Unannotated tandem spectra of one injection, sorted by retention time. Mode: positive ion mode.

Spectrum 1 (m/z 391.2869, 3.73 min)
{"msms": {"113.986": 10, "134.094": 14, "137.077": 12, "139.023": 10, "139.107": 11, "149.025": 100, "161.049": 11, "164.993": 13, "167.096": 12, "168.035": 10, "192.045": 16, "206.089": 13, "209.899": 12, "212.038": 11, "217.064": 13, "224.951": 12, "229.033": 14, "247.076": 12, "260.089": 17, "267.124": 11, "278.875": 12, "282.028": 11, "282.910": 9, "284.115": 10, "306.148": 14, "308.102": 10, "308.951": 12, "319.106": 12}}

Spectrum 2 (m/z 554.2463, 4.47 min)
{"msms": {"135.078": 10, "136.068": 10, "148.003": 12, "172.026": 9, "173.097": 9, "181.133": 9, "185.089": 9, "191.109": 11, "225.165": 9, "233.027": 9, "302.212": 9, "319.262": 10, "320.256": 11, "325.199": 12, "328.383": 9, "374.274": 9, "412.280": 10, "428.267": 11, "473.277": 17, "480.204": 10, "501.145": 9, "502.244": 13, "518.231": 19, "536.232": 34, "537.236": 18, "538.240": 11, "545.263": 9, "554.245": 100}}

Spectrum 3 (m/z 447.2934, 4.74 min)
{"msms": {"84.095": 15, "84.965": 15, "120.086": 16, "121.106": 16, "137.065": 13, "139.009": 15, "158.838": 12, "174.092": 11, "184.069": 11, "193.008": 13, "226.163": 10, "235.092": 13, "265.084": 10, "270.128": 12, "298.114": 15, "310.924": 13, "316.950": 11, "319.717": 15, "331.217": 12, "337.202": 14, "340.023": 12, "348.094": 18, "383.284": 14, "401.168": 13, "426.804": 17, "433.781": 12, "445.281": 11, "447.291": 100}}

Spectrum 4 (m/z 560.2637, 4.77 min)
{"msms": {"86.096": 13, "87.043": 13, "104.105": 16, "129.093": 12, "148.006": 12, "167.121": 13, "203.146": 14, "226.154": 14, "233.960": 12, "242.164": 16, "251.151": 12, "256.138": 11, "271.076": 10, "334.038": 12, "335.846": 11, "337.251": 21, "338.257": 11, "339.279": 10, "392.083": 14, "427.268": 11, "472.119": 15, "488.231": 11, "506.214": 10, "541.242": 12, "557.239": 12, "557.272": 12, "558.234": 19, "560.258": 100}}

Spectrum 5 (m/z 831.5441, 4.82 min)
{"msms": {"129.104": 7, "173.078": 6, "259.168": 7, "266.023": 6, "286.081": 6, "294.217": 5, "321.214": 6, "369.260": 6, "381.235": 6, "392.956": 6, "395.265": 6, "413.181": 6, "423.234": 7, "424.238": 6, "425.245": 13, "426.255": 8, "426.859": 6, "427.265": 100, "428.268": 24, "428.326": 7, "443.223": 6, "462.279": 6, "507.304": 6, "558.309": 7, "560.260": 7, "628.173": 6, "670.175": 6, "691.367": 6}}

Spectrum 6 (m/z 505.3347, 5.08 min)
{"msms": {"101.086": 9, "121.104": 10, "133.087": 11, "142.993": 9, "153.011": 8, "166.859": 11, "170.860": 10, "175.127": 11, "177.140": 12, "195.021": 9, "211.018": 9, "222.166": 10, "228.970": 11, "229.072": 9, "229.198": 12, "249.155": 12, "256.889": 14, "261.119": 10, "280.917": 11, "285.107": 9, "292.016": 14, "307.088": 9, "385.272": 9, "386.916": 9, "397.142": 10, "430.892": 10, "447.299": 10, "505.332": 100}}

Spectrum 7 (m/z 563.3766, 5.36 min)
{"msms": {"152.080": 11, "188.205": 9, "236.120": 11, "258.152": 7, "271.020": 8, "287.964": 8, "289.081": 10, "300.894": 11, "305.296": 8, "319.049": 9, "333.184": 8, "360.905": 8, "375.147": 10, "386.869": 7, "393.816": 9, "416.177": 8, "450.807": 9, "453.157": 9, "460.810": 8, "464.307": 8, "469.156": 8, "472.430": 10, "503.542": 8, "520.975": 9, "536.286": 11, "561.249": 8, "561.338": 8, "563.373": 100}}

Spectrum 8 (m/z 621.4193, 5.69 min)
{"msms": {"104.112": 11, "109.028": 12, "109.045": 12, "110.068": 10, "117.071": 13, "149.140": 10, "201.195": 11, "211.029": 11, "222.127": 11, "241.070": 12, "244.219": 11, "253.121": 16, "283.184": 13, "285.228": 11, "289.078": 11, "343.665": 11, "358.895": 12, "363.038": 12, "367.277": 11, "388.834": 13, "430.974": 10, "441.027": 10, "468.042": 12, "542.306": 13, "565.264": 13, "603.041": 11, "613.316": 13, "621.419": 100}}

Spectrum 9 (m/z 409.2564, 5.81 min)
{"msms": {"109.101": 9, "113.024": 10, "121.082": 10, "125.098": 9, "136.933": 7, "137.096": 8, "169.090": 9, "202.113": 8, "203.064": 9, "205.017": 10, "210.865": 9, "213.090": 9, "227.019": 9, "253.115": 10, "264.069": 8, "269.132": 14, "270.164": 9, "271.017": 9, "295.167": 10, "311.205": 8, "320.186": 8, "325.053": 9, "331.207": 10, "335.187": 9, "336.951": 7, "339.199": 8, "383.319": 8, "409.255": 100}}

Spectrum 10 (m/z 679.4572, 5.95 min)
{"msms": {"122.105": 10, "147.111": 12, "178.115": 11, "229.138": 10, "241.076": 10, "247.045": 10, "247.085": 10, "255.899": 11, "269.083": 14, "269.139": 11, "273.096": 13, "281.170": 10, "290.777": 11, "296.058": 13, "300.015": 13, "316.055": 10, "325.024": 12, "343.052": 13, "355.195": 11, "378.856": 10, "388.062": 10, "410.253": 13, "443.518": 11, "482.978": 11, "549.052": 10, "568.316": 11, "676.396": 11, "679.459": 100}}

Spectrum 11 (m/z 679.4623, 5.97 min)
{"msms": {"104.108": 10, "184.072": 10, "189.115": 11, "255.092": 11, "285.104": 9, "295.126": 11, "297.175": 9, "321.793": 10, "356.422": 13, "368.956": 9, "379.229": 12, "400.182": 10, "408.886": 8, "409.261": 12, "410.274": 12, "411.281": 9, "423.022": 9, "445.183": 8, "452.219": 9, "482.193": 9, "488.829": 10, "528.755": 11, "533.019": 11, "560.699": 10, "601.013": 10, "605.099": 9, "634.989": 8, "679.460": 100}}

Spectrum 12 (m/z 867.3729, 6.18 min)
{"msms": {"171.084": 4, "184.072": 3, "197.989": 3, "225.118": 3, "281.144": 4, "289.187": 4, "310.690": 4, "407.228": 4, "437.189": 6, "437.229": 3, "437.877": 4, "438.227": 4, "439.268": 3, "453.169": 100, "453.227": 4, "454.171": 19, "455.173": 15, "456.161": 6, "457.314": 3, "457.404": 4, "480.218": 4, "547.941": 4, "585.212": 5, "587.229": 4, "646.512": 3, "682.517": 4, "687.324": 4, "782.007": 4}}

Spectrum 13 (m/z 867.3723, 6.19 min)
{"msms": {"67.071": 3, "162.966": 2, "276.034": 2, "323.203": 2, "391.462": 3, "393.194": 2, "393.308": 2, "452.900": 2, "453.110": 2, "453.168": 100, "454.171": 29, "455.168": 16, "455.287": 2, "456.169": 3, "465.109": 2, "495.156": 2, "571.021": 3, "639.008": 2, "705.733": 2, "750.048": 2}}

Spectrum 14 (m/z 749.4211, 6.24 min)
{"msms": {"109.068": 4, "184.087": 4, "212.090": 3, "215.106": 5, "293.223": 4, "295.109": 5, "305.091": 3, "315.113": 4, "316.109": 4, "334.242": 3, "335.209": 6, "336.120": 3, "351.198": 4, "372.189": 3, "402.990": 4, "404.704": 5, "407.235": 6, "437.193": 100, "437.245": 8, "437.852": 4, "438.197": 31, "439.199": 11, "464.467": 4, "493.004": 4, "596.717": 4, "626.721": 3, "683.473": 5, "686.923": 4}}

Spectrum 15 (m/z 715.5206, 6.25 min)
{"msms": {"117.094": 16, "118.093": 10, "138.063": 15, "157.120": 10, "173.128": 11, "195.099": 11, "203.058": 13, "204.090": 12, "213.102": 10, "303.327": 14, "304.051": 13, "306.137": 10, "344.222": 11, "350.245": 12, "366.219": 13, "367.159": 18, "368.188": 14, "379.143": 10, "401.177": 12, "407.239": 100, "408.259": 15, "409.152": 11, "437.190": 27, "451.002": 11, "481.224": 10, "505.315": 10, "526.987": 11, "635.355": 11}}

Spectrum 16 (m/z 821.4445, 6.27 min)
{"msms": {"89.977": 4, "115.957": 4, "119.093": 4, "135.007": 5, "231.812": 5, "313.742": 4, "335.184": 4, "351.231": 4, "375.009": 5, "389.242": 6, "403.329": 4, "407.194": 5, "407.239": 47, "408.248": 7, "417.261": 4, "435.258": 6, "435.304": 5, "436.215": 4, "436.279": 4, "437.193": 100, "437.989": 5, "438.199": 39, "439.194": 5, "439.266": 7, "451.213": 4, "462.164": 4, "566.314": 5, "591.122": 4}}

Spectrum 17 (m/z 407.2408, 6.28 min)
{"msms": {"107.055": 11, "109.066": 11, "122.064": 13, "132.089": 11, "140.075": 10, "146.061": 10, "147.992": 11, "152.009": 11, "153.097": 10, "165.023": 12, "195.963": 14, "202.102": 12, "207.017": 12, "208.129": 10, "210.020": 11, "216.859": 10, "237.056": 13, "243.096": 10, "247.091": 10, "251.101": 11, "262.199": 17, "283.100": 11, "288.119": 10, "323.271": 11, "349.134": 10, "351.188": 14, "369.206": 10, "407.241": 100}}

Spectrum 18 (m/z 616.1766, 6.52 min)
{"msms": {"124.940": 4, "149.065": 3, "184.080": 4, "223.130": 3, "246.995": 3, "253.267": 4, "263.181": 3, "280.078": 3, "296.226": 4, "316.006": 3, "317.921": 3, "333.203": 3, "335.041": 3, "363.276": 4, "427.042": 4, "498.144": 4, "509.192": 3, "523.301": 3, "543.151": 3, "545.152": 3, "555.159": 5, "557.162": 31, "557.218": 5, "558.165": 16, "559.168": 5, "575.819": 3, "614.178": 9, "616.175": 100}}

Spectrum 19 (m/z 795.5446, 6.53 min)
{"msms": {"118.093": 12, "133.087": 11, "178.128": 9, "251.041": 12, "274.155": 11, "291.948": 12, "305.206": 10, "310.132": 12, "311.173": 11, "367.243": 11, "375.051": 10, "375.132": 12, "381.265": 11, "393.259": 19, "393.288": 13, "402.663": 11, "407.244": 21, "439.204": 9, "454.211": 10, "512.021": 14, "512.354": 10, "527.219": 9, "538.267": 11, "601.348": 10, "658.647": 10, "729.991": 10, "759.386": 13, "795.542": 100}}

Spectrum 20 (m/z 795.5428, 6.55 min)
{"msms": {"117.093": 11, "129.098": 14, "141.088": 12, "223.062": 14, "343.135": 14, "359.212": 13, "365.178": 16, "366.113": 12, "394.287": 11, "407.242": 23, "408.241": 12, "423.210": 12, "423.268": 16, "425.278": 12, "427.211": 11, "439.205": 15, "445.170": 11, "501.146": 14, "527.183": 12, "566.343": 12, "604.639": 14, "616.176": 13, "619.595": 12, "651.528": 12, "660.966": 14, "739.054": 12, "758.385": 14, "795.545": 100}}

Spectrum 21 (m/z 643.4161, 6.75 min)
{"msms": {"145.100": 13, "155.006": 16, "158.949": 15, "184.069": 15, "213.128": 11, "254.990": 13, "277.211": 12, "283.050": 15, "311.229": 13, "331.188": 16, "332.187": 14, "333.205": 100, "334.204": 18, "335.147": 13, "335.205": 12, "337.210": 12, "337.235": 15, "339.283": 12, "347.175": 12, "355.131": 13, "367.178": 13, "368.191": 12, "369.161": 12, "381.244": 12, "391.253": 18, "481.111": 13, "588.182": 12, "590.339": 11}}

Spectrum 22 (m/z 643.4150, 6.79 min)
{"msms": {"87.052": 12, "165.938": 14, "170.894": 12, "184.075": 13, "207.999": 10, "255.025": 12, "288.862": 11, "294.211": 11, "295.108": 12, "296.219": 10, "308.144": 10, "333.202": 100, "334.205": 10, "337.104": 13, "350.189": 14, "351.220": 12, "357.142": 11, "365.236": 11, "368.104": 15, "372.223": 11, "381.286": 14, "391.257": 15, "407.163": 11, "418.679": 12, "455.191": 11, "530.241": 12, "583.092": 13, "631.169": 11}}

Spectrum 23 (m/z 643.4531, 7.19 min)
{"msms": {"184.078": 14, "185.087": 10, "196.105": 7, "196.949": 8, "235.046": 7, "243.291": 7, "274.089": 7, "293.202": 8, "300.163": 9, "309.083": 9, "311.846": 7, "316.161": 8, "317.207": 100, "317.814": 7, "318.213": 17, "319.220": 7, "339.184": 7, "343.278": 7, "345.029": 8, "349.235": 62, "350.241": 13, "365.136": 7, "367.216": 7, "399.245": 7, "401.180": 7, "403.069": 7, "463.254": 8, "529.060": 7}}

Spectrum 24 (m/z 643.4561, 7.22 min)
{"msms": {"109.105": 10, "126.941": 12, "174.152": 12, "184.067": 31, "209.021": 10, "221.141": 10, "249.890": 12, "253.966": 12, "297.154": 12, "305.226": 13, "317.209": 89, "318.212": 22, "319.216": 12, "321.232": 10, "325.156": 11, "343.119": 11, "347.186": 10, "349.235": 100, "349.280": 23, "350.239": 13, "365.139": 17, "367.235": 11, "371.159": 18, "399.251": 10, "482.231": 11, "495.319": 11, "585.009": 11, "641.255": 12}}

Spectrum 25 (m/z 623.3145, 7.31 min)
{"msms": {"124.999": 13, "129.052": 12, "159.089": 13, "176.997": 25, "184.073": 100, "189.153": 12, "203.057": 13, "212.110": 11, "249.127": 11, "261.048": 13, "265.007": 51, "282.833": 12, "283.020": 44, "284.019": 13, "329.187": 13, "336.743": 12, "341.302": 30, "342.309": 12, "349.228": 11, "365.112": 11, "379.321": 12, "438.272": 11, "443.247": 18, "444.261": 25, "461.257": 17, "464.826": 12, "555.153": 12, "623.312": 33}}

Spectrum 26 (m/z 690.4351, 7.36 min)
{"msms": {"117.994": 7, "181.988": 8, "184.075": 100, "185.073": 11, "200.129": 8, "206.112": 7, "209.079": 7, "265.156": 7, "273.097": 8, "321.242": 7, "349.237": 14, "350.236": 15, "361.234": 9, "367.203": 18, "371.176": 8, "393.261": 15, "394.262": 15, "395.277": 14, "396.279": 7, "414.222": 8, "414.979": 8, "477.241": 9, "480.227": 8, "483.255": 7, "505.388": 8, "592.272": 9, "612.285": 7, "688.420": 10}}

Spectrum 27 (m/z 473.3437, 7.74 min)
{"msms": {"97.102": 6, "103.057": 8, "117.961": 7, "133.112": 8, "167.028": 5, "188.030": 6, "195.079": 8, "221.153": 6, "265.026": 7, "279.130": 10, "289.923": 8, "302.136": 5, "313.217": 7, "331.188": 7, "331.220": 7, "345.199": 9, "352.659": 7, "357.229": 8, "367.337": 9, "384.175": 6, "385.185": 8, "407.307": 6, "427.255": 7, "433.164": 6, "454.118": 7, "471.078": 6, "471.121": 6, "473.342": 100}}

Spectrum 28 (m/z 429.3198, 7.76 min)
{"msms": {"81.073": 6, "95.087": 6, "111.049": 5, "113.056": 6, "171.099": 6, "183.108": 7, "187.932": 5, "196.063": 4, "202.916": 5, "216.183": 7, "239.123": 4, "259.204": 5, "294.235": 6, "313.284": 4, "316.933": 4, "324.324": 14, "326.330": 5, "340.804": 4, "367.273": 5, "371.303": 4, "375.198": 5, "381.756": 6, "391.170": 5, "394.243": 4, "413.258": 6, "416.432": 6, "423.922": 5, "429.318": 100}}

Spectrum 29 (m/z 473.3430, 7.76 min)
{"msms": {"137.133": 10, "142.952": 10, "161.142": 12, "179.071": 9, "185.147": 11, "188.006": 10, "195.071": 10, "220.061": 8, "248.205": 9, "253.165": 10, "297.147": 10, "316.890": 11, "335.176": 12, "355.221": 8, "355.439": 10, "356.215": 10, "366.257": 11, "371.154": 9, "373.014": 10, "380.689": 9, "382.028": 9, "385.182": 13, "395.159": 12, "413.250": 13, "457.131": 10, "459.425": 10, "471.333": 10, "473.346": 100}}

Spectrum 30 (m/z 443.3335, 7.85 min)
{"msms": {"83.056": 13, "95.084": 11, "135.819": 11, "140.070": 13, "161.134": 13, "163.014": 9, "167.108": 14, "181.131": 10, "184.075": 8, "194.126": 9, "203.154": 10, "205.031": 16, "215.097": 10, "233.227": 14, "243.099": 9, "251.164": 10, "268.181": 11, "279.151": 13, "299.255": 9, "311.177": 14, "321.247": 9, "345.174": 11, "366.733": 10, "385.135": 14, "385.205": 14, "385.299": 9, "441.353": 11, "443.332": 100}}

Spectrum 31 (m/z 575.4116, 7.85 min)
{"msms": {"56.031": 15, "120.970": 11, "159.006": 15, "175.006": 11, "184.073": 17, "187.982": 14, "212.076": 11, "249.155": 11, "285.981": 13, "294.116": 14, "297.238": 33, "299.165": 11, "305.208": 10, "326.987": 12, "347.219": 12, "371.231": 14, "388.051": 13, "401.276": 12, "433.156": 13, "436.929": 12, "437.328": 11, "441.754": 16, "482.276": 10, "497.915": 14, "528.370": 11, "531.134": 11, "541.135": 13, "575.411": 100}}

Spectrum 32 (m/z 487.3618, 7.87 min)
{"msms": {"120.080": 12, "145.965": 11, "158.967": 11, "164.995": 11, "165.130": 15, "172.956": 9, "184.097": 14, "221.080": 12, "243.133": 12, "248.983": 13, "259.208": 9, "269.149": 9, "282.161": 13, "302.963": 10, "311.184": 12, "319.230": 11, "322.174": 12, "341.271": 9, "347.216": 10, "355.866": 9, "369.086": 11, "377.245": 15, "416.246": 16, "420.773": 13, "425.282": 17, "454.873": 10, "485.394": 10, "487.360": 100}}

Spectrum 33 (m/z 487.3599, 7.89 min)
{"msms": {"83.007": 5, "95.084": 6, "124.121": 6, "125.062": 5, "139.088": 6, "145.102": 6, "147.118": 6, "175.145": 6, "182.122": 6, "189.164": 6, "191.115": 6, "200.106": 5, "212.145": 4, "214.113": 6, "219.210": 5, "242.285": 4, "273.339": 6, "293.165": 6, "313.217": 5, "321.101": 5, "363.288": 5, "371.146": 5, "387.198": 7, "427.211": 6, "428.222": 7, "431.185": 5, "449.256": 6, "487.363": 100}}

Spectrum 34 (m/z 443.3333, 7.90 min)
{"msms": {"120.102": 7, "124.084": 10, "155.086": 7, "166.097": 6, "181.136": 6, "182.125": 10, "183.127": 6, "184.064": 6, "191.143": 9, "191.181": 7, "235.159": 8, "243.180": 9, "250.050": 11, "251.155": 6, "263.169": 6, "279.151": 6, "308.151": 5, "315.201": 5, "345.318": 8, "355.214": 6, "366.360": 6, "369.272": 6, "375.248": 9, "385.174": 8, "387.198": 7, "396.255": 7, "399.224": 6, "443.333": 100}}

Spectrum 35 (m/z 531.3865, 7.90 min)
{"msms": {"135.090": 10, "140.070": 21, "143.019": 14, "152.107": 17, "164.926": 20, "182.987": 10, "189.117": 13, "218.122": 9, "228.946": 10, "229.108": 13, "244.751": 10, "282.966": 13, "294.116": 14, "297.898": 11, "329.211": 11, "349.156": 13, "389.360": 10, "404.240": 9, "405.068": 10, "409.300": 15, "413.323": 11, "427.708": 14, "432.259": 10, "440.960": 11, "455.861": 10, "472.283": 10, "479.173": 9, "531.386": 100}}

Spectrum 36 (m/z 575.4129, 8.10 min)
{"msms": {"85.070": 14, "108.852": 10, "111.044": 10, "113.935": 10, "121.064": 12, "127.035": 13, "198.997": 11, "222.883": 12, "250.185": 11, "251.164": 10, "259.816": 14, "262.154": 13, "285.151": 9, "301.142": 10, "331.695": 12, "345.987": 10, "347.216": 11, "351.272": 10, "361.286": 13, "363.292": 9, "378.273": 9, "381.201": 10, "403.098": 10, "471.035": 13, "501.261": 15, "516.331": 18, "557.376": 10, "575.410": 100}}

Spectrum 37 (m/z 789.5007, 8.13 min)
{"msms": {"80.916": 18, "80.957": 16, "82.946": 28, "129.055": 15, "163.154": 15, "164.008": 14, "165.089": 13, "184.074": 39, "195.132": 14, "277.122": 16, "283.013": 14, "315.219": 13, "337.204": 17, "340.301": 15, "360.237": 14, "377.266": 100, "378.265": 23, "386.193": 17, "394.255": 15, "400.209": 15, "401.265": 17, "433.263": 14, "435.222": 65, "435.333": 14, "436.226": 23, "437.214": 19, "605.542": 18, "652.547": 14}}

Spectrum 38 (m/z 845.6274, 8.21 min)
{"msms": {"113.136": 10, "137.100": 10, "139.051": 9, "147.081": 10, "164.918": 10, "167.067": 11, "184.073": 100, "184.102": 13, "185.078": 10, "185.101": 9, "322.859": 9, "323.147": 9, "328.102": 10, "331.224": 53, "332.224": 10, "333.159": 9, "419.272": 9, "420.315": 10, "422.228": 10, "436.268": 9, "474.367": 10, "521.383": 9, "537.393": 64, "538.398": 13, "539.429": 10, "540.196": 9, "587.429": 9, "659.586": 10}}

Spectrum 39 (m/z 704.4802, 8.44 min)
{"msms": {"104.105": 10, "156.107": 9, "165.133": 9, "184.074": 99, "185.079": 13, "335.223": 16, "339.286": 8, "373.208": 18, "376.313": 7, "378.329": 17, "379.342": 9, "380.262": 8, "391.254": 8, "392.252": 8, "467.336": 8, "514.855": 8, "545.323": 7, "562.587": 7, "563.396": 12, "616.461": 7, "647.355": 7, "667.539": 7, "692.968": 7, "695.729": 7, "701.456": 28, "701.533": 9, "702.456": 22, "704.478": 100}}

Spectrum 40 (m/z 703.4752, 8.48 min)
{"msms": {"71.961": 6, "99.079": 5, "111.023": 5, "122.928": 6, "133.060": 6, "184.073": 100, "185.078": 7, "227.123": 5, "286.138": 5, "334.219": 5, "352.271": 6, "369.295": 5, "371.168": 5, "372.235": 6, "373.212": 14, "374.209": 8, "376.249": 5, "377.298": 8, "385.264": 5, "389.234": 8, "391.239": 12, "408.250": 7, "564.432": 5, "565.360": 5, "577.419": 5, "700.439": 10, "701.456": 23, "703.477": 94}}

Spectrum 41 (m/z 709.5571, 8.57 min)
{"msms": {"140.065": 11, "172.820": 12, "184.074": 19, "185.081": 9, "196.032": 12, "201.114": 14, "221.038": 11, "235.220": 10, "236.090": 11, "279.233": 9, "344.129": 11, "350.215": 27, "351.249": 21, "352.250": 16, "353.264": 100, "354.270": 16, "357.144": 10, "368.257": 12, "376.917": 12, "379.279": 50, "379.991": 10, "380.283": 20, "383.335": 9, "524.399": 14, "531.234": 10, "536.341": 11, "590.425": 11, "706.498": 17}}

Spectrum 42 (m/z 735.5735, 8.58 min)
{"msms": {"85.102": 4, "107.055": 3, "118.934": 4, "125.002": 3, "177.781": 4, "184.075": 51, "185.077": 10, "186.130": 4, "205.077": 4, "262.044": 3, "267.884": 4, "299.829": 4, "318.995": 4, "353.032": 4, "376.328": 4, "377.302": 3, "377.331": 5, "378.348": 6, "378.787": 4, "379.281": 100, "379.417": 4, "380.285": 20, "381.287": 5, "393.189": 4, "399.160": 4, "432.386": 4, "599.434": 4, "679.418": 5}}

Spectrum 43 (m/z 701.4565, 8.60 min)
{"msms": {"125.003": 5, "131.074": 4, "142.948": 5, "164.143": 5, "184.074": 100, "185.077": 16, "193.121": 5, "227.078": 5, "273.141": 5, "304.175": 4, "333.202": 4, "333.237": 9, "335.218": 6, "339.306": 5, "351.260": 5, "365.131": 4, "371.153": 5, "375.294": 4, "377.329": 4, "389.299": 4, "391.268": 7, "391.323": 4, "394.333": 9, "462.304": 5, "604.388": 4, "697.428": 6, "699.424": 5, "701.461": 40}}

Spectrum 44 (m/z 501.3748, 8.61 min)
{"msms": {"87.041": 6, "125.062": 6, "151.076": 7, "155.065": 5, "167.069": 5, "169.045": 6, "173.013": 6, "183.142": 8, "184.069": 6, "189.073": 7, "197.083": 7, "218.010": 9, "221.053": 7, "248.242": 7, "257.131": 6, "265.255": 5, "283.270": 5, "323.695": 8, "330.028": 5, "352.342": 6, "358.059": 5, "359.158": 7, "361.259": 7, "395.190": 7, "450.988": 6, "457.275": 5, "457.347": 6, "501.374": 100}}

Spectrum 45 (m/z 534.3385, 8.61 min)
{"msms": {"89.006": 11, "123.120": 19, "133.085": 11, "143.015": 20, "151.115": 10, "194.227": 9, "222.109": 20, "231.104": 10, "251.044": 11, "265.068": 13, "275.106": 10, "279.190": 17, "323.138": 9, "334.234": 9, "334.295": 12, "335.215": 10, "335.882": 11, "358.235": 10, "422.218": 44, "423.213": 23, "424.216": 9, "426.237": 11, "427.296": 11, "462.941": 9, "478.273": 13, "482.135": 8, "532.399": 13, "534.336": 100}}

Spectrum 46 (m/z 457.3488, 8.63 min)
{"msms": {"81.073": 5, "100.047": 5, "114.066": 6, "121.058": 3, "144.091": 4, "145.133": 4, "151.145": 3, "163.075": 5, "169.054": 3, "180.075": 4, "191.101": 5, "239.240": 4, "241.132": 3, "244.219": 4, "273.102": 3, "290.859": 5, "296.281": 4, "320.232": 5, "327.142": 3, "337.206": 3, "340.323": 3, "373.179": 3, "400.317": 4, "414.277": 3, "435.322": 3, "439.330": 3, "441.298": 4, "457.350": 100}}

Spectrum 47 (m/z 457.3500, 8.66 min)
{"msms": {"96.028": 7, "98.110": 10, "106.017": 7, "118.104": 8, "119.082": 7, "121.099": 9, "134.105": 7, "156.998": 8, "176.091": 7, "180.214": 7, "189.949": 8, "228.221": 7, "231.011": 6, "237.108": 9, "247.251": 6, "255.051": 7, "294.126": 6, "297.192": 8, "303.157": 6, "311.307": 6, "316.233": 8, "327.210": 6, "366.295": 8, "395.053": 7, "439.213": 8, "455.280": 9, "455.382": 9, "457.348": 100}}

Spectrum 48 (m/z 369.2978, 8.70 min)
{"msms": {"81.077": 13, "86.105": 15, "97.106": 22, "97.966": 17, "109.103": 18, "125.018": 15, "162.140": 11, "167.139": 14, "179.900": 12, "183.180": 11, "186.090": 10, "197.223": 13, "206.194": 13, "211.211": 12, "242.727": 14, "253.840": 10, "259.246": 9, "260.135": 16, "268.109": 15, "269.262": 13, "311.222": 14, "324.326": 58, "325.327": 23, "325.390": 12, "326.339": 15, "339.235": 11, "354.341": 13, "369.298": 100}}

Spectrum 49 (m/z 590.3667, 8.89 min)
{"msms": {"165.000": 12, "189.152": 12, "190.160": 12, "192.161": 20, "216.104": 14, "216.137": 14, "234.152": 22, "236.138": 19, "262.143": 16, "274.132": 14, "280.157": 26, "318.215": 15, "331.153": 13, "337.104": 14, "339.302": 12, "364.103": 13, "388.242": 13, "418.223": 20, "419.225": 18, "472.131": 12, "479.244": 15, "530.342": 50, "531.349": 26, "587.416": 13, "588.355": 34, "588.425": 15, "588.543": 16, "590.366": 100}}

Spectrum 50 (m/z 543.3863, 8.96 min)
{"msms": {"112.037": 11, "133.062": 10, "163.045": 8, "221.000": 9, "222.071": 9, "229.093": 8, "237.145": 8, "256.261": 8, "257.096": 10, "271.152": 10, "295.153": 10, "303.063": 8, "306.311": 13, "312.293": 8, "359.241": 10, "373.263": 9, "389.132": 8, "389.199": 8, "393.186": 11, "409.923": 11, "413.295": 13, "421.209": 9, "477.238": 9, "485.328": 8, "491.363": 8, "531.216": 9, "541.533": 16, "543.384": 100}}

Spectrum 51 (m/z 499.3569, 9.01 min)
{"msms": {"57.044": 10, "107.051": 11, "125.020": 12, "125.057": 13, "137.098": 10, "179.071": 13, "179.116": 12, "191.107": 12, "199.148": 11, "217.110": 10, "226.133": 11, "235.925": 11, "242.842": 11, "243.285": 14, "246.152": 11, "282.191": 11, "295.190": 13, "297.164": 12, "335.221": 21, "336.224": 10, "337.268": 14, "353.227": 15, "385.267": 11, "388.826": 13, "423.512": 11, "439.321": 12, "496.833": 14, "499.356": 100}}

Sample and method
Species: Mus musculus
Instrument: maXis
Genotype: germ free
Health: healthy
Method: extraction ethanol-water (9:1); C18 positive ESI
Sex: female
Extract: ethanol-water (9:1)
Data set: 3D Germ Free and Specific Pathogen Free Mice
